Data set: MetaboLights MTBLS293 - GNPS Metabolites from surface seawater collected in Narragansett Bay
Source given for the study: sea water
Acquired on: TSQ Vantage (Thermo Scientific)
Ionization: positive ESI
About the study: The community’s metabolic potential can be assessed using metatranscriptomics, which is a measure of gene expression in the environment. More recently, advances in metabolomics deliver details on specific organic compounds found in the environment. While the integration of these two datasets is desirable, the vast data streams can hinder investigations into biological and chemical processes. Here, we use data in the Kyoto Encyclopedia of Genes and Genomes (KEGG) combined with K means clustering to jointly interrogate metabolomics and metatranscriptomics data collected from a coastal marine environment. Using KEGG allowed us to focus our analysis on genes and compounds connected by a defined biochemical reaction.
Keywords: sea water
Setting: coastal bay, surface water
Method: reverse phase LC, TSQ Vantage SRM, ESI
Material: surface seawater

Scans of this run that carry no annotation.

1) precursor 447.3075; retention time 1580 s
(170.876,4),
(199.187,3),
(285.049,8),
(293.173,100),
(294.081,11),
(306.208,3),
(321.134,3),
(333.204,3),
(389.170,7),
(390.324,4),
(419.032,6),
(424.743,3),
(428.302,7),
(429.225,12),
(429.888,3),
(430.503,4),
(431.176,4)

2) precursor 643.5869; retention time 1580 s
(212.919,12),
(283.117,18),
(285.235,40),
(321.010,32),
(362.912,14),
(427.178,34),
(432.861,12),
(442.147,40),
(457.327,37),
(465.786,16),
(469.198,15),
(475.360,13),
(480.488,20),
(485.971,24),
(490.322,37),
(502.451,17),
(507.225,21),
(508.471,24),
(511.339,18),
(517.169,35),
(545.007,21),
(547.196,12),
(549.629,35),
(550.349,71),
(561.833,11),
(567.337,15),
(571.253,43),
(572.233,21),
(585.081,29),
(586.612,37),
(608.282,19),
(612.174,35),
(615.317,12),
(617.045,26),
(626.198,18),
(627.031,100)

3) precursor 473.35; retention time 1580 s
(135.026,7),
(277.211,5),
(295.129,53),
(390.427,3),
(403.216,3),
(413.296,78),
(415.213,3),
(427.224,3),
(430.432,4),
(431.264,100),
(436.820,4),
(445.419,5),
(453.672,3),
(455.343,13)

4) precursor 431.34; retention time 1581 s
(253.106,5),
(261.197,4),
(362.711,19),
(371.292,6),
(384.986,6),
(390.222,5),
(395.116,3),
(413.205,100)

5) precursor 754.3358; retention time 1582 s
(494.271,7),
(549.078,42),
(550.174,100),
(643.306,8),
(644.103,31)

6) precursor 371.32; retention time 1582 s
(110.944,19),
(128.978,60),
(136.920,3),
(146.895,66),
(213.062,3),
(223.094,5),
(240.889,35),
(253.008,5),
(254.965,4),
(259.011,100),
(301.264,5),
(309.186,4),
(314.729,3),
(319.221,6),
(328.175,8),
(329.102,21),
(330.197,3),
(353.131,19),
(353.690,4),
(354.257,7),
(355.110,5)

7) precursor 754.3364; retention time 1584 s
(285.176,5),
(291.069,3),
(495.393,6),
(549.161,8),
(550.050,56),
(551.158,100),
(627.863,3),
(644.088,14),
(645.240,43),
(738.760,4)

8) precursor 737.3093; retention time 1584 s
(217.161,6),
(253.875,5),
(277.210,13),
(326.074,6),
(327.216,5),
(334.029,4),
(343.222,9),
(389.389,8),
(419.341,6),
(449.414,20),
(457.087,10),
(461.030,8),
(508.994,7),
(530.833,15),
(551.301,4),
(561.234,10),
(563.611,5),
(576.695,3),
(601.029,8),
(617.454,19),
(619.537,20),
(642.810,14),
(643.330,26),
(655.156,10),
(657.057,11),
(676.536,28),
(677.362,100),
(679.586,22),
(687.062,6),
(691.270,18),
(701.070,24),
(701.743,5),
(707.808,24),
(717.331,10),
(718.984,5),
(719.713,17)

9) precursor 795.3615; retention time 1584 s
(269.281,32),
(407.300,18),
(443.197,21),
(458.500,14),
(493.214,7),
(517.220,7),
(538.196,6),
(541.400,19),
(557.636,14),
(563.731,17),
(568.802,23),
(575.572,20),
(588.559,21),
(610.981,18),
(615.395,20),
(619.531,6),
(636.676,10),
(658.370,6),
(673.324,13),
(674.296,9),
(675.481,25),
(695.845,13),
(713.427,29),
(726.821,31),
(734.197,59),
(735.335,100),
(753.698,10),
(759.053,5),
(777.745,9),
(778.326,9),
(780.113,11)

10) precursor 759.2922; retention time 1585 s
(305.063,19),
(341.871,7),
(349.203,16),
(364.961,8),
(383.288,11),
(443.196,13),
(490.489,31),
(503.242,39),
(516.701,10),
(519.018,33),
(520.415,32),
(547.118,14),
(581.831,18),
(588.616,22),
(595.303,36),
(598.202,28),
(599.198,15),
(612.204,12),
(616.517,30),
(623.037,9),
(623.640,29),
(624.626,9),
(645.179,91),
(659.211,9),
(678.239,23),
(682.792,15),
(683.384,11),
(687.025,60),
(688.549,10),
(699.728,100),
(700.650,31),
(715.277,12),
(716.477,26),
(723.457,42),
(741.733,62),
(742.524,9)

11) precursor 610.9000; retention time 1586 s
(354.886,4),
(359.044,6),
(361.134,9),
(389.080,4),
(435.083,4),
(456.769,15),
(458.859,23),
(490.397,3),
(491.338,9),
(493.229,8),
(495.153,4),
(500.759,3),
(510.482,3),
(529.033,5),
(530.809,5),
(536.683,7),
(538.422,5),
(549.309,3),
(550.448,18),
(551.190,14),
(553.931,6),
(561.648,5),
(567.402,3),
(569.748,4),
(572.899,23),
(574.840,100),
(575.496,4),
(580.577,5),
(592.295,16),
(593.152,11),
(594.300,5),
(595.427,9)

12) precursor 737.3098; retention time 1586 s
(311.920,43),
(323.890,27),
(379.204,9),
(386.365,10),
(406.783,7),
(451.327,16),
(457.926,29),
(479.167,35),
(538.500,3),
(539.148,29),
(540.946,6),
(550.540,52),
(557.557,31),
(558.530,17),
(559.346,34),
(575.492,47),
(577.636,10),
(594.252,15),
(622.386,8),
(627.502,24),
(639.798,27),
(656.450,12),
(657.098,14),
(666.029,11),
(677.086,17),
(678.356,100),
(682.250,4),
(685.329,20),
(688.195,6),
(708.534,17),
(710.118,13),
(719.685,45),
(720.448,63)

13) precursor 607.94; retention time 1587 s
(274.131,6),
(339.142,7),
(358.183,7),
(375.350,5),
(379.409,9),
(380.411,5),
(424.228,4),
(430.110,4),
(431.222,7),
(436.889,5),
(440.303,5),
(441.314,5),
(446.259,4),
(454.333,8),
(457.438,31),
(471.120,8),
(477.453,5),
(478.372,4),
(487.335,16),
(509.092,6),
(520.174,6),
(525.480,6),
(526.234,6),
(544.214,6),
(547.495,100),
(548.554,14),
(551.280,5),
(552.407,7),
(561.452,13),
(563.409,5),
(571.348,15),
(575.203,16),
(589.025,31),
(589.538,11),
(590.169,15),
(590.673,17)

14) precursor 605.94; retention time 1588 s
(252.871,7),
(326.676,10),
(329.342,10),
(332.652,8),
(341.236,8),
(343.869,7),
(349.288,8),
(354.080,7),
(357.266,21),
(398.131,17),
(424.332,15),
(425.198,11),
(426.446,7),
(438.328,9),
(477.228,8),
(485.500,13),
(491.659,10),
(505.978,24),
(508.158,32),
(508.676,12),
(511.912,17),
(519.285,8),
(524.217,45),
(528.482,9),
(532.185,16),
(537.176,10),
(538.158,8),
(545.390,54),
(546.291,13),
(547.495,13),
(560.158,32),
(563.278,8),
(573.247,15),
(586.967,19),
(587.530,76),
(588.686,100)

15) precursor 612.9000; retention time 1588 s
(295.295,5),
(313.319,4),
(346.990,3),
(420.392,5),
(422.955,3),
(430.803,4),
(446.147,3),
(450.741,4),
(452.841,4),
(456.802,7),
(458.977,20),
(460.912,16),
(494.910,9),
(496.964,7),
(504.187,3),
(526.496,3),
(532.595,5),
(535.428,4),
(536.471,4),
(538.953,3),
(543.448,3),
(553.323,7),
(555.391,4),
(556.492,4),
(569.977,6),
(571.388,5),
(574.911,32),
(576.750,100),
(583.499,4),
(585.377,7),
(593.917,11),
(594.498,15),
(595.192,9)

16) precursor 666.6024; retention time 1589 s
(299.078,7),
(321.394,14),
(323.288,5),
(339.141,31),
(372.177,14),
(375.295,16),
(388.197,7),
(408.034,8),
(417.065,8),
(419.365,8),
(424.062,9),
(438.302,5),
(452.470,8),
(464.372,8),
(475.220,14),
(530.629,7),
(547.470,23),
(577.324,19),
(580.415,27),
(583.342,11),
(590.169,14),
(591.323,16),
(603.523,14),
(605.487,7),
(606.367,28),
(607.328,92),
(608.282,9),
(611.070,22),
(617.393,21),
(620.486,47),
(621.175,9),
(623.362,13),
(631.549,6),
(637.014,13),
(648.341,100),
(649.150,59)

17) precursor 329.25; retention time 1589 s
(121.094,6),
(130.967,9),
(145.019,7),
(147.102,5),
(161.088,13),
(162.981,7),
(173.060,8),
(175.139,17),
(187.111,12),
(189.204,6),
(193.125,10),
(201.169,7),
(207.156,9),
(209.261,9),
(213.138,8),
(219.060,10),
(221.167,5),
(223.159,7),
(227.083,6),
(233.027,10),
(237.243,17),
(245.270,5),
(247.140,6),
(251.099,9),
(259.251,12),
(261.147,6),
(269.176,30),
(273.102,10),
(283.291,35),
(284.120,8),
(287.104,11),
(292.130,7),
(293.275,30),
(300.190,5),
(311.239,100),
(329.247,34)

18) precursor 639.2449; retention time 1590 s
(205.905,4),
(227.073,5),
(262.956,9),
(377.336,7),
(382.978,4),
(385.299,28),
(393.251,6),
(409.246,4),
(426.131,5),
(444.493,5),
(470.241,4),
(501.295,5),
(519.401,11),
(530.784,3),
(535.651,4),
(537.305,4),
(545.184,83),
(546.923,4),
(553.417,7),
(561.429,5),
(567.151,3),
(571.099,27),
(575.461,7),
(578.160,11),
(579.433,38),
(581.384,6),
(589.219,100),
(592.958,13),
(595.458,9),
(596.853,5),
(597.680,7),
(603.251,4),
(604.562,7),
(620.155,13),
(621.148,67),
(630.489,8)

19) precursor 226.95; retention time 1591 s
(90.859,7),
(158.929,100),
(165.076,6),
(185.057,4),
(209.130,9),
(213.223,4)

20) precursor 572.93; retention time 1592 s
(185.833,6),
(271.166,9),
(313.280,4),
(316.887,55),
(317.892,14),
(319.008,100),
(321.245,3),
(337.924,6),
(360.095,5),
(367.327,7),
(370.389,4),
(373.267,3),
(389.400,5),
(403.335,5),
(421.166,4),
(449.423,3),
(450.321,5),
(466.098,5),
(469.448,3),
(483.890,6),
(487.330,4),
(494.945,3),
(501.299,4),
(502.405,3),
(504.312,6),
(513.402,3),
(536.333,3),
(537.057,10),
(542.808,11),
(544.262,4),
(554.618,13),
(555.283,23)

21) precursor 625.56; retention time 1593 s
(311.043,11),
(354.098,7),
(369.377,46),
(373.170,100),
(375.405,8),
(391.002,43),
(414.037,22),
(423.150,7),
(432.377,5),
(467.240,4),
(488.807,16),
(489.979,5),
(495.467,9),
(505.108,7),
(534.240,10),
(538.974,4),
(551.470,98),
(556.588,14),
(557.181,10),
(564.432,13),
(565.146,22),
(566.251,17),
(568.560,8),
(569.282,41),
(579.377,9),
(581.117,15),
(582.299,26),
(589.531,21),
(591.420,8),
(591.945,5),
(593.277,7),
(596.908,6),
(606.680,19),
(607.234,38),
(607.888,7),
(608.510,4)

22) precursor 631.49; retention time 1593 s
(207.026,13),
(227.129,6),
(259.140,6),
(282.234,8),
(319.260,100),
(343.035,8),
(352.378,6),
(374.971,29),
(377.205,38),
(387.325,6),
(391.279,9),
(403.496,8),
(413.250,5),
(426.346,7),
(453.932,10),
(460.176,6),
(466.279,7),
(489.312,5),
(494.790,9),
(503.314,12),
(511.080,11),
(513.336,7),
(535.107,9),
(551.628,10),
(557.387,7),
(563.310,6),
(564.064,6),
(571.297,8),
(572.505,9),
(573.250,10),
(585.174,16),
(589.603,9),
(595.563,5),
(612.752,23),
(613.459,46),
(614.080,13)

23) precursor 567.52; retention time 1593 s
(269.066,4),
(406.174,4),
(430.695,14),
(485.510,5),
(486.220,4),
(507.202,9),
(523.318,5),
(525.965,4),
(549.376,100),
(550.315,5)

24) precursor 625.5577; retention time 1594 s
(288.139,5),
(310.305,6),
(311.222,24),
(312.245,5),
(334.220,4),
(351.175,15),
(352.291,13),
(369.234,55),
(369.978,11),
(373.275,27),
(374.160,37),
(389.147,14),
(391.075,13),
(391.880,25),
(398.893,6),
(402.393,5),
(443.536,5),
(448.343,7),
(449.399,6),
(461.546,20),
(498.231,5),
(544.329,4),
(551.566,74),
(552.512,100),
(566.451,10),
(567.357,7),
(569.067,32),
(570.290,66),
(579.240,6),
(581.358,5),
(582.370,27),
(583.447,9),
(590.565,5),
(608.149,21),
(608.785,22),
(609.400,11)

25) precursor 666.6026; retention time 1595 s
(241.143,6),
(280.911,6),
(290.822,5),
(337.310,7),
(338.687,7),
(389.087,9),
(397.819,5),
(413.006,7),
(430.866,10),
(453.232,11),
(461.330,6),
(480.475,6),
(489.321,48),
(492.978,7),
(513.023,7),
(514.153,7),
(517.312,10),
(545.324,6),
(547.274,51),
(548.116,9),
(548.763,5),
(565.428,8),
(569.198,11),
(607.258,100),
(607.945,22),
(608.487,32),
(612.410,12),
(619.338,25),
(621.264,12),
(622.208,14),
(624.654,6),
(626.526,20),
(631.507,10),
(649.110,37),
(649.750,19),
(656.769,7)

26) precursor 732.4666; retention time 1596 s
(214.950,14),
(251.282,16),
(317.151,16),
(323.062,92),
(365.220,20),
(375.443,16),
(393.050,58),
(408.327,15),
(419.057,18),
(496.347,27),
(548.199,24),
(585.527,13),
(596.368,24),
(597.208,26),
(598.700,13),
(606.970,38),
(608.569,29),
(630.833,32),
(639.141,18),
(646.406,15),
(652.318,19),
(655.240,21),
(658.488,29),
(661.296,12),
(665.279,17),
(669.394,14),
(671.409,18),
(686.582,22),
(687.352,36),
(689.512,15),
(697.108,100),
(697.662,60),
(704.207,26),
(712.424,23),
(714.693,93),
(722.740,31)

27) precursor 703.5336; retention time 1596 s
(345.230,6),
(369.286,4),
(391.400,30),
(406.951,5),
(408.736,14),
(431.217,4),
(433.126,6),
(445.027,10),
(481.514,5),
(485.062,3),
(498.923,4),
(511.122,3),
(513.308,8),
(528.757,3),
(533.632,6),
(545.147,5),
(547.516,4),
(549.030,6),
(566.407,30),
(566.962,5),
(575.617,3),
(611.163,5),
(617.717,4),
(621.484,4),
(629.423,78),
(634.080,5),
(643.938,5),
(645.152,9),
(659.488,4),
(667.393,15),
(668.100,5),
(671.388,10),
(673.672,4),
(685.359,100),
(686.049,5),
(686.732,14)

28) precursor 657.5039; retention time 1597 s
(235.216,12),
(314.125,18),
(319.211,100),
(333.086,11),
(334.203,34),
(347.264,10),
(349.165,12),
(369.180,13),
(375.188,90),
(401.114,15),
(404.697,11),
(405.379,17),
(419.481,14),
(431.341,10),
(438.093,13),
(444.180,14),
(474.115,10),
(477.175,28),
(497.589,9),
(516.181,21),
(521.477,14),
(531.548,21),
(537.199,9),
(551.302,16),
(553.215,12),
(569.392,10),
(577.836,12),
(584.282,13),
(589.170,9),
(593.472,15),
(597.249,14),
(612.537,9),
(626.474,9),
(629.400,23),
(636.789,44),
(640.539,20)

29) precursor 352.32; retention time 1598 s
(311.072,17),
(317.296,6),
(334.179,6),
(335.245,100)

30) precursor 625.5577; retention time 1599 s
(328.983,12),
(341.358,21),
(349.251,16),
(370.309,11),
(371.387,31),
(374.285,14),
(384.322,20),
(391.830,16),
(393.028,18),
(408.363,9),
(422.979,23),
(449.028,9),
(473.408,13),
(490.854,37),
(497.168,9),
(500.392,12),
(528.217,11),
(541.626,17),
(545.299,15),
(548.648,58),
(552.333,100),
(553.397,46),
(567.316,22),
(567.830,14),
(570.595,12),
(577.098,10),
(581.261,18),
(590.821,19),
(591.362,18),
(592.507,26),
(597.649,10),
(599.691,42),
(601.239,12),
(609.304,70),
(610.356,96),
(612.338,10)

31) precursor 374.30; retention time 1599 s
(121.006,11),
(131.072,16),
(147.094,12),
(169.088,16),
(185.126,9),
(189.054,14),
(209.137,21),
(230.169,13),
(231.218,21),
(237.231,20),
(243.090,23),
(244.180,20),
(249.261,26),
(250.172,13),
(260.206,14),
(267.268,25),
(275.742,9),
(280.168,15),
(282.947,10),
(288.845,16),
(292.305,86),
(300.828,17),
(313.177,15),
(317.294,14),
(325.098,20),
(328.131,46),
(330.361,31),
(331.207,20),
(332.109,33),
(333.013,22),
(338.122,25),
(342.114,10),
(345.991,42),
(356.097,100),
(356.699,9),
(357.257,27)

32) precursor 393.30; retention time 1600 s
(146.925,4),
(149.034,6),
(151.144,9),
(175.113,5),
(208.996,3),
(227.223,4),
(235.154,16),
(237.229,5),
(259.265,11),
(262.992,4),
(265.099,12),
(269.159,9),
(278.164,4),
(281.057,100),
(284.990,8),
(301.054,6),
(310.280,11),
(312.301,6),
(313.285,12),
(322.350,23),
(333.155,17),
(334.228,4),
(343.250,13),
(346.967,12),
(348.931,7),
(351.148,13),
(352.181,6),
(353.407,5),
(363.378,8),
(372.952,3),
(375.214,60),
(379.062,4)

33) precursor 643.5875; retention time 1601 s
(295.340,48),
(374.081,48),
(377.877,20),
(425.335,83),
(425.866,24),
(443.072,18),
(451.181,26),
(453.326,19),
(459.178,20),
(467.242,18),
(477.265,44),
(482.142,29),
(507.759,33),
(513.984,44),
(519.988,76),
(527.333,30),
(527.873,22),
(539.031,31),
(545.342,32),
(558.892,40),
(560.490,44),
(574.366,19),
(576.345,37),
(583.327,23),
(586.249,45),
(588.160,18),
(598.029,21),
(601.493,27),
(602.388,29),
(608.157,20),
(609.523,41),
(613.644,35),
(625.767,23),
(626.308,100),
(626.935,96),
(629.313,22)

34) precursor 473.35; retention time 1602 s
(134.992,6),
(295.173,25),
(311.185,8),
(371.305,3),
(376.197,5),
(413.253,82),
(428.185,5),
(431.168,100),
(431.705,4),
(437.360,3),
(453.521,6),
(454.221,5),
(455.266,17),
(456.036,4)

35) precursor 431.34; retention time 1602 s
(226.957,6),
(294.755,4),
(363.381,4),
(370.987,4),
(413.301,100)

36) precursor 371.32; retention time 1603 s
(110.872,18),
(128.912,73),
(146.876,74),
(198.075,3),
(235.232,4),
(240.220,5),
(240.931,43),
(253.139,5),
(259.003,100),
(284.215,4),
(290.241,3),
(309.136,5),
(312.283,3),
(316.177,3),
(321.240,3),
(325.225,6),
(328.672,12),
(329.228,8),
(329.977,5),
(336.358,5),
(340.264,5),
(353.069,26),
(354.413,7)

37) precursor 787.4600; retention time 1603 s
(259.198,7),
(337.243,5),
(378.943,4),
(451.249,3),
(491.470,8),
(499.328,9),
(530.369,3),
(531.465,26),
(546.321,6),
(551.310,28),
(559.177,9),
(560.938,11),
(561.475,100),
(575.560,12),
(577.340,12),
(582.009,7),
(597.027,3),
(607.364,4),
(620.207,4),
(650.533,10),
(665.483,6),
(667.545,9),
(686.601,7),
(689.459,3),
(701.051,12),
(705.287,18),
(718.857,11),
(740.781,5),
(741.424,9),
(751.142,13)

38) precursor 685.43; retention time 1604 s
(251.237,23),
(289.345,31),
(315.170,20),
(337.095,19),
(343.150,21),
(395.120,20),
(413.032,17),
(417.486,17),
(432.498,33),
(436.934,13),
(442.495,12),
(445.057,22),
(506.797,22),
(509.597,19),
(522.435,19),
(530.473,20),
(537.972,25),
(544.611,12),
(549.167,31),
(555.725,17),
(558.241,17),
(580.648,17),
(586.282,11),
(599.201,14),
(602.296,54),
(603.317,24),
(604.949,13),
(605.493,18),
(616.888,23),
(622.259,21),
(626.367,14),
(627.320,22),
(641.432,16),
(648.968,56),
(666.735,100),
(668.243,47)

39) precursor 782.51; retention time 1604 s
(307.190,7),
(424.442,16),
(482.253,4),
(487.313,5),
(521.520,22),
(539.142,4),
(550.921,6),
(555.153,4),
(564.828,6),
(577.208,21),
(602.534,13),
(607.170,5),
(619.548,9),
(637.675,15),
(660.489,3),
(662.009,4),
(722.514,100),
(723.195,3),
(724.166,15),
(740.277,3),
(746.174,11),
(746.795,3),
(750.498,9),
(754.374,3),
(764.464,3),
(765.147,8),
(765.695,12)

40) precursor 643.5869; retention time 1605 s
(233.098,24),
(313.223,25),
(374.226,28),
(378.909,14),
(387.178,26),
(393.806,23),
(408.243,22),
(415.423,26),
(417.282,15),
(441.199,11),
(466.344,19),
(506.228,38),
(507.316,21),
(533.227,18),
(537.778,12),
(539.421,12),
(549.279,16),
(555.472,17),
(557.116,12),
(562.183,28),
(563.450,17),
(565.320,12),
(569.330,20),
(572.241,18),
(574.743,51),
(575.880,21),
(580.290,28),
(583.319,29),
(598.447,11),
(599.092,12),
(612.215,26),
(615.113,17),
(624.957,39),
(625.736,100),
(626.534,13),
(641.065,12)
